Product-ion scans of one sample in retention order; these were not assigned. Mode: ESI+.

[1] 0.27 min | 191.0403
- Intense (above 20% of base peak): 191.0405
- Moderate (5-20%): 173.0300
- Faint (below 5%): 62.9822

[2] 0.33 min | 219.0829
- Intense (above 20% of base peak): 159.0507, 177.0612, 219.0836
- Moderate (5-20%): 62.9821, 82.9450, 86.9933
- Faint (below 5%): 84.0446, 85.0285, 90.0552, 98.9755, 116.9861, 134.9964, 156.1026, 202.0560

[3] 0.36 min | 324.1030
- Intense (above 20% of base peak): 162.0505, 204.0611
- Moderate (5-20%): 62.9822, 80.9480, 82.9451, 150.0141, 160.0713, 234.0717, 324.1042
- Faint (below 5%): 73.9896, 96.9221, 134.0191, 143.0311, 191.1546, 200.8922, 264.9893

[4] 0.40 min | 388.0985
- Intense (above 20% of base peak): 268.0560
- Moderate (5-20%): 80.9481, 118.0245, 176.0659, 226.0446, 234.9813, 303.3611, 303.8098

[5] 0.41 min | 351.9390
- Intense (above 20% of base peak): 176.0660
- Moderate (5-20%): 80.9482, 226.0461
- Faint (below 5%): 87.9157, 176.0307, 288.9093, 306.1321

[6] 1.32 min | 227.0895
- Intense (above 20% of base peak): 90.9768, 227.0891
- Moderate (5-20%): 203.9387
- Faint (below 5%): 208.9446

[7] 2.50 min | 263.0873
- Intense (above 20% of base peak): 62.9822, 231.0609, 263.0871
- Moderate (5-20%): 64.9778, 199.0286, 205.0819
- Faint (below 5%): 86.9860, 92.9542, 181.0171, 212.1352, 245.0787, 247.0713, 249.0726

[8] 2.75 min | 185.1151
- Intense (above 20% of base peak): 84.9599, 185.1149
- Moderate (5-20%): 102.9701, 134.0126, 162.0069

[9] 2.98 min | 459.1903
- Intense (above 20% of base peak): 271.0855, 289.0962
- Moderate (5-20%): 161.0488, 179.0594, 203.0228, 231.0552, 459.1903
- Faint (below 5%): 213.0441, 233.0770, 307.1051

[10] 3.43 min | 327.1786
- Intense (above 20% of base peak): 327.1776
- Moderate (5-20%): 91.8643, 157.8246, 207.0057, 213.0037, 218.1942, 262.9291, 277.9245, 280.9377, 322.1369
- Faint (below 5%): 131.0668

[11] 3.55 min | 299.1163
- Intense (above 20% of base peak): 213.0430, 231.0541, 249.0645
- Moderate (5-20%): 256.9997

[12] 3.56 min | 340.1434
- Intense (above 20% of base peak): 231.0542, 299.1170, 317.1276
- Moderate (5-20%): 213.0419, 249.0627
- Faint (below 5%): 134.8541

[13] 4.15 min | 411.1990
- Intense (above 20% of base peak): 411.1978
- Moderate (5-20%): 97.1016, 107.0860, 125.0955, 137.0597, 153.0906, 155.0706, 160.1867, 173.0813, 183.0632, 189.1131, 211.0947, 215.9796, 229.1437, 278.3070

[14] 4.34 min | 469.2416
- Intense (above 20% of base peak): 469.2380
- Moderate (5-20%): 147.8816, 161.9606, 186.0335, 241.1045, 269.1348, 428.7006

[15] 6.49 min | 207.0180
- Intense (above 20% of base peak): 115.9643, 133.9748
- Moderate (5-20%): 165.9913, 184.0018
- Faint (below 5%): 116.9721, 156.9910

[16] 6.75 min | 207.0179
- Intense (above 20% of base peak): 115.9643, 133.9748
- Moderate (5-20%): 116.9720, 165.9913, 184.0019
- Faint (below 5%): 156.9910

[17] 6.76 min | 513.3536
- Intense (above 20% of base peak): 513.3552
- Moderate (5-20%): 212.1481, 224.8335, 238.8087, 246.1779, 256.2640, 371.2172

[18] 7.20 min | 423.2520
- Intense (above 20% of base peak): 116.9722, 173.0114, 174.9899, 177.0060, 187.0267, 189.0059, 203.0220, 341.1984, 359.2099, 377.2195
- Moderate (5-20%): 116.9845, 131.0004, 145.0162, 158.9956, 181.0526, 191.0222, 195.0687, 199.0271

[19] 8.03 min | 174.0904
- Intense (above 20% of base peak): 133.0637, 174.0904
- Moderate (5-20%): 92.0371
- Faint (below 5%): 111.0560, 147.0800

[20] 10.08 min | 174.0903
- Intense (above 20% of base peak): 133.0638, 174.0904
- Moderate (5-20%): 92.0370, 106.0530
- Faint (below 5%): 74.0625, 115.0272

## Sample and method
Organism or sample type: Homo sapiens
Mass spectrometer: Q Exactive
Clinical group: rheumatoid arthritis
Time: 14 days after diet start
Treatment: Rox diet
Material: blood serum
Title: Pilot Data - Human Rheumatoid arthritis
Accession: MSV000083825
